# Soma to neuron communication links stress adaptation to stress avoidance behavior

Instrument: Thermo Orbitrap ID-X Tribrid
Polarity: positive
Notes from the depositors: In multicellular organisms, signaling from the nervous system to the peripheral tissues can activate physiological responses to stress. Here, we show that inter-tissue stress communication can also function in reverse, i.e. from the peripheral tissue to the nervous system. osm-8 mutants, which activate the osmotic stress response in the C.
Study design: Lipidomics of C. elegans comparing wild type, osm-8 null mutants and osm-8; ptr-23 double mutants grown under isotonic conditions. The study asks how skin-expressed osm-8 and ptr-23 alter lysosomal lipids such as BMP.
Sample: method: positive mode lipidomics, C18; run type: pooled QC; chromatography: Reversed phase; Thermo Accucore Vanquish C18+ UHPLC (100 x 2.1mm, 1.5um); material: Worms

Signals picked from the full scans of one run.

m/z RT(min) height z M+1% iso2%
376.1966 1.48 1.8e5 - - -
458.2932 1.48 1.5e5 - - -
567.3638 1.51 1.0e6 1 33 -
516.3081 1.51 8.3e5 1 31 -
584.3064 1.51 5.2e5 1 33 -
561.2304 1.51 4.0e5 1 30 -
354.2850 1.51 3.5e5 - - -
311.2580 1.51 2.9e5 - - -
564.3379 1.51 2.7e5 - - -
351.2433 1.51 2.4e5 3 57 -
323.2216 1.51 2.0e5 - - -
288.2897 1.51 1.5e5 - - -
597.3016 1.51 1.5e5 - - -
348.2017 1.54 3.1e5 - - -
316.1754 1.54 2.5e5 - - -
452.2770 1.54 2.2e5 - - -
534.2886 1.54 2.0e5 - - -
409.3312 1.54 1.7e5 - - -
402.2848 1.54 1.7e5 - - -
496.3024 1.54 1.5e5 - - -
263.2005 1.54 1.5e5 - - -
562.3219 1.54 1.5e5 - - -
253.2162 1.56 2.4e5 - - -
576.3691 1.56 2.4e5 2 95 -
613.4059 1.56 2.0e5 - - -
506.2573 1.56 1.8e5 - - -
444.2588 1.56 1.5e5 - - -
330.1911 1.59 2.0e5 - - -
429.2357 1.59 1.4e5 - - -
251.2005 1.61 8.6e5 1 18 -
434.2747 1.61 2.7e5 - - -
309.2788 1.61 1.7e5 - - -
478.2645 1.61 1.5e5 - - -
641.4372 1.64 3.8e5 - - -
379.2158 1.64 2.3e5 - - -
516.2429 1.64 1.9e5 - - -
430.2798 1.64 1.6e5 - - -
489.2094 1.66 1.6e6 1 29 -
395.2063 1.66 1.1e6 1 21 -
554.3322 1.66 9.5e5 1 28 -
467.2275 1.66 8.9e5 1 32 -
525.2806 1.66 5.2e5 1 32 -
266.1499 1.66 4.6e5 - - -
336.2017 1.66 4.2e5 - - -
510.2697 1.66 3.5e5 - - -
568.3478 1.66 3.1e5 - - -
492.3077 1.66 2.7e5 - - -
559.3006 1.66 2.6e5 1 51 -
474.3060 1.66 2.5e5 - - -
587.3323 1.66 2.2e5 - - -
334.1860 1.69 7.6e5 - - -
452.3218 1.69 5.4e5 1 21 -
392.2279 1.69 4.6e5 - - -
696.3872 1.69 3.8e5 1 38 -
418.2435 1.69 3.4e5 - - -
322.1860 1.69 2.6e5 - - -
711.4066 1.69 2.3e5 1 54 -
492.2803 1.69 2.2e5 - - -
505.1834 1.69 1.9e5 - - -
540.3167 1.69 1.9e5 - - -
321.2788 1.69 1.8e5 - - -
263.0849 1.69 1.8e5 - - -
457.2777 1.69 1.6e5 - - -
315.1802 1.69 1.6e5 - - -
390.2850 1.69 1.5e5 - - -
857.4641 1.71 3.1e5 1 49 -
374.2536 1.71 2.5e5 - - -
442.2582 1.71 2.3e5 - - -
294.2064 1.71 2.2e5 - - -
251.1281 1.71 1.9e5 - - -
414.2267 1.71 1.7e5 - - -
297.1698 1.71 1.6e5 - - -
446.3264 1.74 1.6e6 1 30 -
384.3108 1.74 1.4e6 1 23 -
318.1911 1.74 8.0e5 - - -
416.2642 1.74 2.5e5 - - -
491.2873 1.74 1.7e5 - - -
305.2475 1.74 1.7e5 - - -
388.2417 1.76 5.9e5 1 23 -
288.2533 1.76 3.5e5 - - -
298.3468 1.76 3.5e5 - - -
302.1962 1.76 3.4e5 - - -
367.3206 1.76 2.8e5 - - -
384.3471 1.76 2.7e5 - - -
324.2614 1.76 2.2e5 - - -
386.2537 1.76 1.7e5 - - -
394.2435 1.76 1.7e5 - - -
433.1775 1.79 1.2e6 1 27 28
478.2355 1.79 9.3e5 1 32 31
472.2904 1.79 9.1e5 1 27 -
256.2271 1.79 7.1e5 1 19 -
450.2042 1.79 5.0e5 1 28 32
565.3095 1.79 3.5e5 - - -
491.2308 1.79 3.2e5 - - -
434.2383 1.79 2.3e5 - - -
503.3246 1.81 1.3e6 1 26 30
267.2318 1.81 6.7e5 1 21 -
904.5502 1.81 2.2e5 - - -
323.2580 1.84 9.0e5 - - -
422.3264 1.84 3.3e5 - - -
522.2591 1.84 2.2e5 - - -
528.4105 1.84 2.0e5 - - -
327.1413 1.84 1.6e5 - - -
349.2736 1.84 1.4e5 - - -
564.3059 1.86 1.2e6 - - -
480.3082 1.86 1.1e6 1 24 -
372.3107 1.86 3.9e5 - - -
274.1649 1.86 3.3e5 - - -
325.2736 1.86 3.2e5 - - -
274.2740 1.86 3.1e5 - - -
340.2845 1.86 2.7e5 - - -
484.3843 1.86 2.2e5 - - -
352.1966 1.86 1.7e5 - - -
598.8839 1.86 1.5e5 - - -
530.3233 1.86 1.5e5 - - -
425.2145 1.86 1.5e5 - - -
640.3608 1.89 1.1e6 1 37 10
561.3638 1.89 9.5e5 2 56 -
1121.7207 1.89 3.9e5 1 74 -
374.3264 1.89 3.0e5 - - -
440.3580 1.92 3.3e5 - - -
430.9605 1.92 2.6e5 3 73 -
355.2842 1.92 1.7e5 - - -
357.2146 1.94 7.6e5 2 40 -
286.2740 1.94 6.7e5 1 17 -
268.2634 1.94 5.9e5 - - -
735.4039 1.94 4.7e5 1 44 -
645.9372 1.94 4.7e5 2 71 -
540.3059 1.94 2.3e5 - - -
283.1541 1.94 2.2e5 - - -
294.2427 1.94 2.1e5 - - -
282.2427 1.94 1.6e5 - - -
476.2767 1.97 5.1e5 1 29 -
396.3318 1.97 3.2e5 - - -
313.1434 1.97 2.2e5 - - -
438.2612 1.97 2.1e5 - - -
654.3765 1.97 1.8e5 - - -
468.3083 1.99 1.2e6 1 23 -
567.3638 1.99 9.7e5 1 33 -
335.2792 1.99 2.6e5 - - -
286.1566 1.99 2.1e5 - - -
308.2794 1.99 1.8e5 - - -
464.2768 1.99 1.5e5 - - -
336.3108 1.99 1.5e5 - - -
267.1719 2.02 1.0e6 1 12 -
506.3234 2.02 5.0e5 1 25 -
269.2474 2.02 4.6e5 1 24 -
328.2036 2.02 2.8e5 - - -
352.3057 2.02 2.4e5 - - -
528.2717 2.02 2.1e5 - - -
742.4765 2.02 1.6e5 - - -
291.2529 2.04 4.8e5 - - -
334.1779 2.07 5.3e5 1 22 36
398.3263 2.07 4.7e5 1 29 -
616.3604 2.07 2.5e5 1 37 -
668.3928 2.07 2.5e5 1 34 -
698.4030 2.07 2.0e5 1 42 -
448.3419 2.09 2.7e5 - - -
605.3899 2.09 1.9e5 - - -
279.1476 2.09 1.5e5 - - -
682.3713 2.12 3.6e5 1 40 -
666.3766 2.12 2.7e5 1 32 -
381.3360 2.12 1.6e5 - - -
426.2615 2.14 5.0e5 1 27 -
736.4187 2.14 1.5e5 - - -
338.2325 2.14 1.5e5 - - -
317.1148 2.17 1.3e6 1 22 9
579.2926 2.17 1.0e6 1 34 10
399.2504 2.17 9.5e5 1 17 -
452.2770 2.17 4.4e5 - - -
270.2790 2.17 2.2e5 - - -
279.1691 2.17 2.1e5 - - -
292.2244 2.17 1.8e5 - - -
332.3311 2.19 6.2e5 1 34 -
395.0997 2.19 4.1e5 - - -
377.1270 2.19 2.2e5 - - -
586.4526 2.19 1.7e5 - - -
923.5103 2.19 1.5e5 - - -
258.2427 2.22 7.2e5 1 21 -
386.3264 2.22 4.6e5 1 23 -
314.2688 2.22 1.5e5 - - -
566.3215 2.24 2.3e5 1 37 -
295.2631 2.27 4.1e5 - - -
692.3922 2.27 3.9e5 1 34 -
351.2528 2.27 2.5e5 - - -
634.3705 2.27 1.5e5 - - -
812.4213 2.27 1.4e5 - - -
320.2583 2.29 2.7e5 - - -
391.3205 2.29 2.2e5 - - -
311.1463 2.29 1.8e5 - - -
520.8167 2.29 1.7e5 - - -
605.8919 2.29 1.4e5 - - -
542.4263 2.32 2.5e5 1 30 -
598.3821 2.32 2.1e5 - - -
424.3421 2.35 8.4e5 1 33 -
642.3768 2.35 4.5e5 1 39 -
498.4000 2.35 3.4e5 - - -
272.1492 2.35 2.2e5 - - -
502.2926 2.37 1.2e6 1 29 -
706.4079 2.37 8.5e5 1 45 10
